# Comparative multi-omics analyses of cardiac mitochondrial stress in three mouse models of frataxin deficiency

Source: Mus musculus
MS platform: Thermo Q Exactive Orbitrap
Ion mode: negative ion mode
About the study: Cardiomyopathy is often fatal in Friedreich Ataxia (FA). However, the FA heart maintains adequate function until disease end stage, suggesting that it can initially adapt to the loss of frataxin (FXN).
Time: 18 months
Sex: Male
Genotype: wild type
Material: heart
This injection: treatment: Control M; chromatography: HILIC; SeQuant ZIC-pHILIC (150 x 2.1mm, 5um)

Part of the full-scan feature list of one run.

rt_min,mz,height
2.99,148.040,5.3e4
2.99,514.284,3.5e4
2.99,175.097,2.6e4
2.99,369.228,2.3e4
2.99,125.900,2.2e4
2.99,119.025,2.1e4
2.99,186.113,2.1e4
2.99,146.908,1.7e4
2.99,203.046,1.7e4
2.99,128.040,1.6e4
2.99,160.061,1.5e4
2.99,199.072,1.5e4
3.01,121.041,3.3e4
3.01,137.010,1.6e4
3.01,272.169,1.6e4
3.01,303.037,1.6e4
3.01,151.021,1.6e4
3.01,197.808,1.5e4
3.01,154.037,1.4e4
3.01,118.030,1.4e4
3.03,222.937,1.8e4
3.03,100.986,1.5e4
3.03,164.046,1.3e4
3.06,232.065,5.1e4
3.06,181.009,4.3e4
3.06,179.014,1.6e4
3.06,215.994,1.4e4
3.08,112.988,5.4e4
3.08,156.965,2.0e4
3.08,269.212,1.4e4
3.10,125.900,2.3e4
3.10,112.991,2.3e4
3.10,246.981,1.8e4
3.10,117.075,1.5e4
3.10,195.077,1.5e4
3.12,177.048,2.4e4
3.12,128.039,1.7e4
3.14,148.970,1.3e4
3.17,101.981,2.3e4
3.17,149.977,1.4e4
3.19,197.963,6.9e4
3.19,257.969,2.0e4
3.19,254.013,2.0e4
3.19,125.900,1.9e4
3.19,226.978,1.7e4
3.19,283.028,1.4e4
3.19,274.962,1.3e4
3.21,194.988,4.5e4
3.21,356.103,4.4e4
3.21,174.986,3.3e4
3.23,170.944,2.2e4
3.25,83.014,1.4e4
3.25,212.056,1.4e4
3.25,189.040,1.3e4
3.25,177.905,1.3e4
3.30,336.037,8.6e4
3.30,173.994,2.2e4
3.30,150.004,2.0e4
3.30,112.980,1.7e4
3.30,112.954,1.6e4
3.30,112.056,1.6e4
3.30,107.956,1.6e4
3.30,82.030,1.3e4
3.32,163.061,1.7e4
3.34,112.982,3.4e4
3.36,221.025,1.4e4
3.36,204.970,1.4e4
3.38,193.050,2.1e4
3.38,337.040,2.1e4
3.38,166.994,1.8e4
3.38,116.080,1.8e4
3.38,122.044,1.7e4
3.38,205.072,1.6e4
3.38,154.037,1.5e4
3.38,74.962,1.4e4
3.38,159.041,1.3e4
3.40,125.900,2.0e4
3.40,202.014,1.8e4
3.40,145.999,1.6e4
3.40,119.039,1.5e4
3.40,138.039,1.4e4
3.40,125.061,1.3e4
3.40,117.929,1.3e4
3.40,207.066,1.3e4
3.43,149.999,7.2e4
3.43,131.054,1.3e4
3.45,234.098,9.7e4
3.45,198.077,1.8e4
3.45,140.072,1.6e4
3.45,170.011,1.6e4
3.45,128.040,1.6e4
3.49,149.988,9.0e4
3.49,118.904,8.0e4
3.49,109.001,4.5e4
3.49,162.894,3.6e4
3.49,160.897,3.6e4
3.49,112.047,2.0e4
3.49,128.030,1.9e4
3.49,151.008,1.7e4
3.49,235.046,1.4e4
3.49,220.082,1.4e4
3.51,106.041,1.9e4
3.53,94.925,4.2e4
3.56,92.928,6.1e4
3.56,301.056,1.6e4
3.58,176.093,2.3e4
3.58,125.900,2.2e4
3.58,138.028,1.8e4
3.58,217.035,1.7e4
3.58,132.868,1.5e4
3.58,151.022,1.4e4
3.58,148.999,1.3e4
3.58,395.089,1.3e4
3.60,241.083,1.2e5
3.60,277.059,1.2e5
3.60,203.046,1.5e4
3.60,112.048,1.5e4
3.60,202.014,1.5e4
3.60,195.077,1.4e4
3.62,301.104,8.4e4
3.62,304.078,4.8e4
3.62,208.065,3.4e4
3.62,146.036,1.7e4
3.62,213.150,1.4e4
3.64,130.042,5.5e4
3.64,150.042,3.8e4
3.64,132.038,2.0e4
3.64,303.037,1.6e4
3.64,199.072,1.5e4
3.66,109.001,4.1e4
3.66,151.008,1.6e4
3.66,113.027,1.4e4
3.71,279.057,3.7e4
3.71,110.044,1.5e4
3.71,136.051,1.5e4
3.73,149.977,1.9e4
3.73,166.025,1.6e4
3.73,174.023,1.6e4
3.73,119.039,1.3e4
3.73,146.908,1.3e4
3.73,199.061,1.3e4
3.75,98.949,3.9e4
3.75,151.021,1.3e4
3.77,183.077,1.5e4
3.77,231.087,1.4e4
3.77,181.014,1.3e4
3.77,166.062,1.3e4
3.80,149.989,7.5e4
3.80,112.987,3.4e4
3.80,100.946,1.8e4
3.80,119.976,1.5e4
3.80,148.999,1.3e4
3.80,151.021,1.3e4
3.80,155.108,1.3e4
3.82,130.061,1.6e4
3.84,112.055,1.9e4
3.84,209.949,1.9e4
3.84,160.999,1.6e4
3.84,173.035,1.4e4
3.84,83.014,1.3e4
3.86,121.041,4.3e4
3.88,188.986,1.2e5
3.88,211.072,5.8e4
3.88,154.034,1.5e4
3.95,236.093,1.8e4
3.95,174.019,1.5e4
3.95,152.884,1.4e4
3.97,156.965,1.7e4
3.97,283.028,1.3e4
3.97,308.100,1.3e4
4.02,129.030,1.6e5
4.02,248.079,2.1e4
4.02,118.030,1.7e4
4.02,195.030,1.3e4
4.04,128.040,1.5e4
4.06,154.025,4.7e4
4.06,202.108,2.2e4
4.06,125.900,2.0e4
4.08,157.014,1.7e4
4.08,187.061,1.6e4
4.08,128.040,1.3e4
4.10,155.108,1.4e4
4.13,149.988,7.7e4
4.13,109.000,4.1e4
4.13,206.082,2.2e4
4.13,151.008,1.6e4
4.13,173.057,1.3e4
4.15,149.989,7.5e4
4.15,138.039,1.9e4
4.15,166.062,1.6e4
4.15,136.051,1.6e4
4.17,213.044,1.8e4
4.17,148.970,1.4e4
4.19,362.218,2.1e4
4.19,177.092,1.7e4
4.19,168.989,1.5e4
4.19,112.048,1.4e4
4.19,204.924,1.3e4
4.21,107.956,1.4e4
4.21,217.035,1.4e4
4.21,201.077,1.3e4
4.21,137.010,1.3e4
4.24,166.025,1.7e4
4.28,163.061,1.3e4
4.28,174.019,1.3e4
4.30,264.109,1.7e4
4.33,234.098,7.7e4
4.33,110.001,4.0e4
4.33,177.048,2.6e4
4.33,112.056,1.9e4
4.33,119.976,1.9e4
4.33,151.021,1.6e4
4.33,119.039,1.5e4
4.33,128.040,1.5e4
4.33,303.037,1.4e4
4.35,160.025,1.3e4
4.37,109.001,3.4e4
4.37,122.036,1.6e4
4.37,83.014,1.4e4
4.37,170.011,1.4e4
4.39,109.001,3.9e4
4.39,165.055,2.9e4
4.39,150.948,1.9e4
4.39,168.914,1.5e4
4.39,108.020,1.3e4
4.39,117.075,1.3e4
4.41,154.993,2.5e4
4.41,109.009,2.2e4
4.44,198.077,1.5e4
4.46,235.046,1.3e4
4.46,211.134,1.3e4
4.48,205.867,8.7e4
4.48,225.796,4.3e4
4.48,167.837,4.3e4
4.48,148.906,3.6e4
4.48,207.865,2.3e4
4.50,204.030,1.5e5
4.50,149.945,6.3e4
4.50,105.955,1.9e4
4.50,157.033,1.6e4
4.50,246.057,1.4e4
4.52,121.944,8.6e4
4.52,160.040,4.5e4
4.52,103.957,4.5e4
4.52,216.830,3.1e4
4.52,99.028,1.6e4
4.52,247.893,1.3e4
4.54,125.900,1.6e5
4.54,147.946,1.2e5
4.54,203.869,9.2e4
4.54,214.833,9.1e4
4.54,212.835,8.1e4
4.54,146.908,7.8e4
4.54,127.897,5.2e4
4.54,221.800,4.3e4
4.54,158.871,2.8e4
4.54,238.927,2.5e4
4.54,171.831,2.1e4
4.54,96.987,1.6e4
4.54,119.039,1.5e4
4.57,223.798,5.8e4
4.57,169.834,4.7e4
4.57,160.868,2.1e4
4.57,177.905,1.7e4
4.59,172.098,4.4e4
4.59,122.072,3.8e4
4.59,134.865,2.1e4
4.59,204.971,1.5e4
4.61,80.975,1.3e4
4.63,287.088,7.2e4
4.63,265.041,4.6e4
4.63,128.018,1.4e4
4.65,290.063,5.7e4
4.65,132.868,3.4e4
4.65,112.055,1.4e4
4.65,218.103,1.3e4
4.68,174.077,1.6e4
4.70,227.067,1.4e5
4.70,263.044,1.4e5
4.70,183.066,3.0e4
4.72,149.989,7.3e4
4.72,100.012,1.3e4
4.74,187.072,1.4e4
4.74,108.020,1.4e4
4.74,235.046,1.3e4
4.77,119.039,1.4e4
4.77,183.077,1.4e4
4.81,198.054,7.5e4
4.81,222.098,6.4e4
4.81,168.836,4.4e4
4.81,200.051,3.0e4
4.81,149.947,2.8e4
4.81,119.030,1.7e4
4.81,151.008,1.6e4
4.83,256.996,1.6e4
4.83,389.291,1.3e4
4.87,198.041,1.8e4
4.87,151.021,1.5e4
4.90,192.066,1.5e5
4.90,130.060,2.0e4
4.90,112.055,1.7e4
4.90,152.002,1.6e4
4.90,119.039,1.6e4
4.90,174.829,1.5e4
4.90,189.040,1.3e4
4.90,160.025,1.3e4
4.92,170.833,6.7e4
4.92,132.982,2.4e4
4.92,151.008,1.8e4
4.94,166.994,1.6e4
4.94,118.030,1.6e4
4.94,174.019,1.3e4
4.96,125.900,4.2e4
4.96,322.002,1.7e4
4.96,215.994,1.6e4
4.96,125.061,1.5e4
4.96,199.072,1.3e4
4.96,164.046,1.3e4
4.98,172.830,3.3e4
4.98,290.068,2.6e4
4.98,246.078,2.2e4
4.98,162.982,1.7e4
4.98,220.065,1.4e4
4.98,203.046,1.4e4
4.98,110.044,1.3e4
5.00,149.988,7.2e4
5.00,109.000,4.0e4
5.00,150.004,1.9e4
5.00,206.075,1.7e4
5.00,389.291,1.6e4
5.03,291.063,7.9e4
5.03,264.044,6.8e4
5.03,128.018,1.7e4
5.03,199.061,1.3e4
5.03,119.039,1.3e4
5.05,149.989,6.4e4
5.05,266.041,2.8e4
5.05,435.160,2.6e4
5.05,238.087,2.4e4
5.05,413.178,2.1e4
5.05,269.081,1.7e4
5.07,109.001,3.5e4
5.07,364.075,1.7e4
5.07,141.011,1.4e4
5.07,119.031,1.3e4
5.09,288.089,5.1e4
5.09,256.996,1.4e4
5.09,183.077,1.4e4
5.09,211.134,1.4e4
5.11,132.075,1.3e4
5.13,177.048,2.2e4
5.13,198.077,1.7e4
5.13,218.122,1.6e4
5.15,473.182,3.8e4
5.15,226.049,2.3e4
5.15,178.978,1.6e4
5.15,100.012,1.5e4
5.15,83.014,1.5e4
5.17,230.140,2.6e4
5.17,258.984,1.8e4
5.17,187.015,1.7e4
5.17,148.023,1.4e4
5.20,87.045,1.4e5
5.20,130.042,5.2e4
5.20,188.002,3.5e4
5.20,137.010,2.0e4
5.20,109.009,1.5e4
5.20,152.071,1.5e4
5.20,174.019,1.5e4
5.20,250.093,1.4e4
5.20,189.040,1.4e4
5.22,158.118,5.5e4
5.22,209.045,4.0e4
5.22,290.161,3.3e4
5.22,149.010,3.3e4
5.22,246.171,1.7e4
5.24,188.093,2.0e4
5.24,149.977,1.5e4
5.24,213.015,1.4e4
5.24,237.091,1.3e4
5.26,195.933,2.3e4
5.26,232.046,1.9e4
5.26,186.041,1.6e4
5.26,193.062,1.4e4
5.26,269.212,1.4e4
5.26,231.087,1.4e4
5.28,186.150,3.5e4
5.28,200.056,2.0e4
5.30,166.026,2.1e4
5.30,115.023,2.0e4
5.30,144.981,1.9e4
5.30,301.057,1.7e4
5.32,125.900,5.5e4
5.32,557.257,4.6e4
5.32,160.061,1.8e4
5.34,156.991,9.6e4
5.34,134.041,9.0e4
5.34,152.986,4.8e4
5.34,134.040,4.7e4
5.34,312.050,2.0e4
